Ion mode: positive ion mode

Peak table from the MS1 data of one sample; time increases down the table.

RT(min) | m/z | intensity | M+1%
2.65 | 139.030 | 1.7e1 | -
2.65 | 170.015 | 4.1e0 | -
2.67 | 149.950 | 6.8e0 | -
2.69 | 102.093 | 8.1e0 | -
2.71 | 405.165 | 4.3e1 | -
2.71 | 102.032 | 5.1e0 | -
2.72 | 308.095 | 9.8e1 | -
2.72 | 169.978 | 8.1e0 | -
2.73 | 159.983 | 5.8e0 | -
2.74 | 112.017 | 1.3e1 | -
2.74 | 140.966 | 6.1e0 | -
2.77 | 193.924 | 7.1e0 | -
2.77 | 141.957 | 4.7e1 | -
2.77 | 155.983 | 4.1e0 | -
2.78 | 114.970 | 1.1e1 | -
2.82 | 145.934 | 1.0e1 | -
2.84 | 111.026 | 4.0e1 | -
2.84 | 112.012 | 1.4e1 | -
2.84 | 112.967 | 4.5e0 | -
2.85 | 159.958 | 1.3e1 | -
2.85 | 119.068 | 8.1e0 | -
2.85 | 200.001 | 5.1e0 | -
2.86 | 100.512 | 1.1e1 | -
2.87 | 149.961 | 1.4e1 | -
2.87 | 111.984 | 6.1e0 | -
2.88 | 141.963 | 5.4e1 | -
2.88 | 110.021 | 1.7e1 | -
2.88 | 154.988 | 1.7e1 | -
2.88 | 172.000 | 1.3e1 | -
2.89 | 117.928 | 4.1e0 | -
2.90 | 114.977 | 1.3e1 | -
2.93 | 236.940 | 6.4e0 | -
2.93 | 102.023 | 1.1e1 | -
2.94 | 149.954 | 1.1e1 | -
2.94 | 365.134 | 1.0e1 | -
2.95 | 100.502 | 5.1e0 | -
2.95 | 307.083 | 4.1e0 | -
2.97 | 111.973 | 4.1e0 | -
2.99 | 317.114 | 2.1e0 | -
2.99 | 145.936 | 8.1e0 | -
